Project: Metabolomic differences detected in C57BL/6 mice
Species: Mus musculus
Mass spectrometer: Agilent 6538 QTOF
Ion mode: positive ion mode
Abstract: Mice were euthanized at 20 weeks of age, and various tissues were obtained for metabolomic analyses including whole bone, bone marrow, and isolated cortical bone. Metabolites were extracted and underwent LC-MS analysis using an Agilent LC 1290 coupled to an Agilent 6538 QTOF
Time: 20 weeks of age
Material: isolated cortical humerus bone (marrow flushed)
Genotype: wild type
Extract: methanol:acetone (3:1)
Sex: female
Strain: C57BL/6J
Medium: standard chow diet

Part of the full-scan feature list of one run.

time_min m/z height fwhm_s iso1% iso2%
4.46 292.208 7.2e3 7 - -
4.48 132.075 1.3e5 7 6 -
4.48 232.149 1.0e5 7 10 -
4.48 218.170 7.7e4 7 13 -
4.48 176.062 4.4e4 7 7 -
4.48 188.065 2.7e4 7 13 -
4.48 208.007 1.8e4 5 - -
4.48 310.218 1.1e4 7 - -
4.48 139.121 9.8e3 15 - -
4.48 155.067 8.5e3 7 - -
4.48 343.983 8.0e3 7 - -
4.50 332.198 5.5e4 7 16 -
4.50 192.121 4.9e4 8 10 -
4.50 304.171 8.8e3 8 - -
4.50 257.990 7.0e3 8 - -
4.53 166.083 1.7e4 8 - -
4.53 242.012 1.6e4 11 - -
4.53 205.153 1.4e4 7 11 -
4.53 262.157 1.1e4 8 - -
4.55 226.037 2.1e4 10 - -
4.55 210.048 1.9e4 23 - -
4.57 684.376 1.0e4 10 80 -
4.57 692.369 9.3e3 8 66 -
4.59 114.891 1.1e4 37 - -
4.62 761.388 2.8e4 11 40 18
4.64 384.196 3.9e4 10 37 -
4.64 761.378 2.9e4 7 38 17
4.64 745.408 2.8e4 8 39 11
4.64 392.186 2.2e4 5 31 -
4.66 154.056 2.3e4 7 - -
4.66 176.035 1.9e4 8 - -
4.68 378.200 8.0e3 14 - -
4.68 208.112 7.0e3 8 - -
4.71 120.078 2.7e5 10 11 -
4.71 376.187 1.1e5 12 17 -
4.71 103.053 5.2e4 10 - -
4.71 182.075 1.4e4 10 14 -
4.71 203.135 1.3e4 7 - -
4.71 107.045 1.3e4 10 - -
4.71 147.041 1.2e4 7 - -
4.71 310.218 8.7e3 7 - -
4.71 387.277 8.3e3 18 24 -
4.71 229.149 7.3e3 15 - -
4.73 136.074 6.9e4 16 - -
4.73 165.050 3.0e4 10 - -
4.73 226.043 2.5e4 12 - -
4.73 119.048 1.9e4 11 - -
4.73 131.046 8.9e3 10 - -
4.75 172.130 7.5e4 10 9 -
4.75 706.395 7.7e3 8 66 -
4.75 133.028 7.0e3 4 - -
4.77 192.155 3.0e4 34 12 -
4.77 752.547 1.0e4 12 48 -
4.77 354.204 9.3e3 8 - -
4.77 698.404 8.7e3 8 75 -
4.77 748.516 8.7e3 8 54 -
4.77 205.063 7.8e3 45 - -
4.77 347.287 7.3e3 8 - -
4.80 100.109 5.9e4 54 - -
4.80 365.293 3.8e4 8 27 -
4.80 792.543 2.6e4 8 - -
4.80 174.143 1.9e4 29 - -
4.80 724.516 1.5e4 10 44 -
4.80 814.527 9.1e3 10 61 25
4.82 768.544 2.3e4 8 43 19
4.82 764.510 1.3e4 10 45 -
4.82 790.527 1.3e4 5 37 -
4.82 485.351 1.0e4 7 29 -
4.82 288.209 8.6e3 10 - -
4.84 137.106 1.3e4 132 - -
4.84 271.960 7.2e3 15 - -
4.87 406.214 5.3e4 7 35 -
4.87 152.115 1.5e4 104 11 -
4.89 789.433 2.5e4 8 43 -
4.89 214.003 1.7e4 19 5 -
4.89 805.411 1.2e4 8 47 -
4.91 124.086 1.7e6 23 8 -
4.91 744.545 9.3e3 8 46 -
4.93 138.101 1.2e5 42 11 -
4.93 164.024 2.9e4 14 - -
4.93 274.196 7.7e3 8 15 -
4.96 179.997 1.3e4 15 - -
4.96 166.128 1.1e4 98 - -
5.12 428.227 3.6e4 7 39 -
5.12 833.464 1.9e4 8 45 -
5.12 150.012 1.1e4 20 - -
5.12 849.434 9.5e3 7 43 20
5.14 436.209 1.2e4 8 - -
5.18 116.069 3.0e4 15 9 -
5.21 160.031 2.8e4 14 7 -
5.21 194.112 2.4e4 14 13 -
5.23 836.531 8.1e3 23 55 -
5.30 112.895 9.6e3 19 - -
5.34 458.228 8.7e3 8 54 -
5.37 450.237 3.6e4 8 40 -
5.37 877.485 1.1e4 8 45 17
5.39 158.114 1.4e4 15 11 -
5.46 144.099 3.0e4 14 10 -
5.48 191.038 2.6e4 20 - -
5.55 118.082 3.9e5 15 6 -
5.55 140.066 4.7e4 12 6 -
5.55 156.039 3.1e4 16 - -
5.55 257.141 1.1e4 10 - -
5.59 480.239 9.0e3 5 43 -
5.59 921.511 7.8e3 7 55 18
5.61 472.247 3.5e4 11 51 -
5.61 438.289 1.9e4 10 22 -
5.66 526.282 3.7e4 11 31 -
5.66 502.284 2.0e4 12 29 -
5.71 480.300 1.3e4 8 28 -
5.73 482.314 3.2e4 11 28 6
5.73 504.297 1.1e4 10 23 -
5.73 478.282 8.5e3 12 28 -
5.80 627.526 1.2e4 14 39 19
5.80 909.534 1.1e4 14 56 27
5.80 139.100 8.0e3 7 - -
5.84 494.264 3.9e4 8 45 -
5.84 502.253 1.0e4 5 42 -
5.89 471.122 1.0e4 14 27 -
5.89 449.146 1.0e4 14 27 -
5.91 138.101 8.3e4 91 - -
5.91 395.097 2.0e4 14 18 -
5.93 451.160 2.7e5 18 - -
5.93 473.140 2.4e5 16 22 4
5.93 452.158 5.6e4 18 19 3
5.93 553.079 1.7e4 16 23 41
5.93 901.308 1.3e4 12 45 16
5.93 511.098 1.1e4 18 23 16
5.96 495.123 6.9e4 16 22 -
5.96 489.113 1.9e4 16 23 11
5.96 923.294 1.5e4 12 50 16
5.96 945.277 9.0e3 12 48 15
5.96 611.039 7.2e3 18 28 75
5.98 856.574 8.0e3 7 50 28
6.00 834.589 3.2e4 7 50 25
6.00 830.555 2.2e4 8 54 -
6.00 832.571 1.9e4 8 60 -
6.02 806.556 1.1e5 7 52 28
6.02 810.591 3.3e4 10 57 22
6.02 828.542 2.4e4 7 55 -
6.02 548.101 7.8e3 15 25 41
6.05 782.559 7.2e4 11 50 -
6.05 804.542 2.2e4 7 43 -
6.05 794.591 8.5e3 11 - -
6.07 516.277 4.1e4 7 47 -
6.07 768.583 1.7e4 8 54 44
6.09 786.592 4.9e4 7 50 -
6.09 784.574 2.9e4 11 43 -
6.09 788.602 2.1e4 7 44 -
6.11 780.546 2.0e4 10 64 -
6.11 772.609 8.4e3 5 - -
6.14 760.572 1.4e5 5 45 -
6.14 758.560 1.1e5 7 46 -
6.16 746.596 3.6e4 7 44 -
6.16 744.582 2.4e4 7 45 -
6.16 732.542 2.3e4 7 48 -
6.16 748.612 1.6e4 7 44 -
6.16 139.104 9.5e3 29 - -
6.16 754.523 7.7e3 7 - -
6.18 734.557 2.3e5 7 43 12
6.18 756.540 5.7e4 7 44 -
6.18 478.320 1.4e4 10 32 -
6.18 814.497 8.4e3 7 - -
6.18 718.565 8.3e3 7 28 -
6.21 720.580 7.1e4 7 34 14
6.21 742.562 1.9e4 7 46 -
6.23 707.532 6.9e3 5 - -
6.25 174.143 1.6e4 12 - -
6.27 256.127 7.3e3 8 - -
6.32 538.293 2.9e4 10 70 -
6.43 135.923 8.8e3 89 - -
6.48 164.925 1.9e4 127 - -
6.50 560.300 3.1e4 8 68 -
6.57 813.673 5.9e4 7 50 -
6.57 815.688 3.1e4 8 47 13
6.57 398.332 6.9e3 8 - -
6.59 811.661 3.4e4 7 50 -
6.59 835.654 1.6e4 8 53 -
6.59 833.645 1.1e4 7 48 -
6.59 435.302 9.4e3 7 50 -
6.61 788.661 1.4e4 8 36 -
6.61 809.641 9.2e3 7 57 -
6.61 837.666 8.1e3 11 50 24
6.64 705.582 1.4e4 5 - -
6.68 731.601 2.1e4 7 44 -
6.68 366.137 1.7e4 10 21 -
6.68 753.577 8.3e3 7 43 -
6.70 703.569 1.3e5 7 42 -
6.70 725.546 4.0e4 7 46 -
6.70 184.070 1.4e4 14 - -
6.73 582.319 2.4e4 10 48 -
6.73 343.281 1.4e4 7 55 -
6.73 133.928 1.4e4 86 - -
6.73 380.117 1.2e4 11 20 24
6.73 380.246 8.5e3 7 62 -
6.77 308.102 7.1e3 11 - -
6.84 100.953 4.6e4 146 - -
6.89 107.965 8.8e3 84 - -
6.91 590.311 2.7e4 11 41 12
6.93 568.330 8.9e4 8 30 -
